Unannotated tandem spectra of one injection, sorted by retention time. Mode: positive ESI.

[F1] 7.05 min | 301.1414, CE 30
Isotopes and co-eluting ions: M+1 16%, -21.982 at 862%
301.142 100

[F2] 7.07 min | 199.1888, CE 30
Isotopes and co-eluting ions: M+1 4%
74.096 1
100.076 1
199.189 100

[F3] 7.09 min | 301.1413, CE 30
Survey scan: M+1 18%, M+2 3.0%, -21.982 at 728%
301.142 100

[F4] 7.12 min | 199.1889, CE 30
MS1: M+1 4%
74.097 1
100.075 1
199.189 100

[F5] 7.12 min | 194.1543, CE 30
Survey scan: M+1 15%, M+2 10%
98.060 1
104.071 3
129.073 2
135.044 3
194.154 100

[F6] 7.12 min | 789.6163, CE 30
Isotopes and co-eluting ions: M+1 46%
87.731 3
87.738 1
181.123 1
184.073 1
197.394 1
216.730 1
789.615 100

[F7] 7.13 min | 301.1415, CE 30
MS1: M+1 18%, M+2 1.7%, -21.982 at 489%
214.805 2
301.142 100

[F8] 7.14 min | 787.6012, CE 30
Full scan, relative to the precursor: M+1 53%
87.507 3
87.514 1
184.074 1
196.891 1
787.601 100

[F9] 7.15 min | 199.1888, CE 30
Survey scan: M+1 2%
74.097 1
80.948 1
100.076 1
199.189 100

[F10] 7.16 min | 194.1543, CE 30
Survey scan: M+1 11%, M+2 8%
98.060 2
104.071 3
129.073 1
135.044 3
194.154 100

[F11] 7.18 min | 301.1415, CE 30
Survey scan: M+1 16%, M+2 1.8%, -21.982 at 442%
301.142 100

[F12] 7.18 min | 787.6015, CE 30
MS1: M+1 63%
184.074 2
196.891 1
196.910 1
304.210 1
787.601 100

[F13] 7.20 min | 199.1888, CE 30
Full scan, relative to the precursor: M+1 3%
74.097 2
80.948 1
100.076 1
199.189 100

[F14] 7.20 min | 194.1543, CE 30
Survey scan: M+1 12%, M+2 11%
98.060 2
104.071 4
129.073 1
135.044 3
194.154 100

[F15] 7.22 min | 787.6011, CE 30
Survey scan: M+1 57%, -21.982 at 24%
184.074 1
196.890 1
196.913 1
787.601 100

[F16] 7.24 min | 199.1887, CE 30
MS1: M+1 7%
74.096 2
100.076 1
199.189 100

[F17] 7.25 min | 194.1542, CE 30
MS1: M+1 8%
98.060 1
104.071 2
129.073 1
135.044 2
194.154 100

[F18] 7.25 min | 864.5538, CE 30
171.206 19
214.196 55
214.222 100
214.860 22

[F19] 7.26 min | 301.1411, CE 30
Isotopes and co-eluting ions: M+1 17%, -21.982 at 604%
106.065 1
301.142 100

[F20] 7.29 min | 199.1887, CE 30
74.097 2
199.189 100

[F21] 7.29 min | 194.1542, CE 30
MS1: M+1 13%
98.060 2
104.071 2
129.073 1
135.044 3
194.154 100

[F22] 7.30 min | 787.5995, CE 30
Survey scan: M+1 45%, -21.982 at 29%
87.507 4
87.514 1
184.074 1
196.889 2
787.601 100

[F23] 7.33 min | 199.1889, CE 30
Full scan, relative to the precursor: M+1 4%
74.096 2
100.076 1
199.189 100

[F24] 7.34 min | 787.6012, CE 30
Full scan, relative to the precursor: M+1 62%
184.074 1
196.890 1
196.913 1
787.601 100

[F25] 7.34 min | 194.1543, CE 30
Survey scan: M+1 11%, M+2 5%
98.060 2
104.071 3
129.073 1
135.044 3
194.154 100

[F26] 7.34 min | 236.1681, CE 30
104.071 100
105.073 6
133.105 13
135.084 10
141.000 8
171.120 19
219.048 36
236.168 44

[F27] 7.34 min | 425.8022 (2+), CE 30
81.070 3
86.097 9
125.000 4
184.074 100
185.076 5
331.262 7
387.290 10
425.802 6
667.528 8
668.529 3

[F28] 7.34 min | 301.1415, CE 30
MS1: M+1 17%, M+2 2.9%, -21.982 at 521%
217.928 1
301.142 100

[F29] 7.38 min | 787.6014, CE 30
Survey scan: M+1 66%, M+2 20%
196.890 1
196.913 1
787.601 100

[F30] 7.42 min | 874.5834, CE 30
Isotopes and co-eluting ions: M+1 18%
262.253 5
263.258 4
280.264 5
281.267 4
460.223 7
461.226 11
462.231 9
463.239 4
521.247 3
533.255 10
534.259 37
535.261 56
536.264 31
593.274 17
594.278 62
595.281 100
596.285 59
676.652 4
693.659 5
694.663 19
712.673 9
874.584 60

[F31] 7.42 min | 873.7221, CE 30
262.253 5
280.263 4
459.219 4
460.221 9
461.227 9
462.235 5
533.255 19
534.258 54
535.261 46
592.269 7
593.274 42
594.278 100
595.282 78
693.659 13
711.669 6

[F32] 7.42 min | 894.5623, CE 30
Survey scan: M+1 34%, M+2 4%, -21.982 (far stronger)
511.204 4
539.242 66
540.245 100
555.225 9
556.230 6
597.488 5
615.254 13
616.260 17
894.551 55

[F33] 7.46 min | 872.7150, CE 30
459.219 4
460.223 6
461.230 4
533.255 31
534.258 46
592.268 17
593.274 87
594.279 100

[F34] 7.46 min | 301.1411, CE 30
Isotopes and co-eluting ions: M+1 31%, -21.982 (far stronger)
106.066 1
301.143 100

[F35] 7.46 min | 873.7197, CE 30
460.222 7
461.227 7
462.234 3
533.255 18
534.258 48
535.261 39
592.268 7
593.274 44
594.278 100
595.282 78
693.659 3

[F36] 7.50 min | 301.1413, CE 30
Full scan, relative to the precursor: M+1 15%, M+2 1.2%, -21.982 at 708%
106.065 1
301.142 100

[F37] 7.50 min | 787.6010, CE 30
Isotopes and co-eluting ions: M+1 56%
87.507 3
87.514 1
196.890 1
196.912 1
787.600 100

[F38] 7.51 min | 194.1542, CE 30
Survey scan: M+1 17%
98.060 1
104.071 3
129.073 1
135.044 3
194.154 100

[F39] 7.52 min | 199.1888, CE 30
74.096 2
80.948 1
199.189 100

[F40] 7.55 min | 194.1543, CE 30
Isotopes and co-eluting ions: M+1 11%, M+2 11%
98.060 1
104.071 4
129.073 2
135.044 3
194.154 100

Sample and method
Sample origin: Arabidopsis thaliana
Mass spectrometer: Thermo Q Exactive HF hybrid Orbitrap
Sample: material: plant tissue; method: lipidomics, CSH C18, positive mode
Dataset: Arabidopsis Nit1 knockout metabolomics
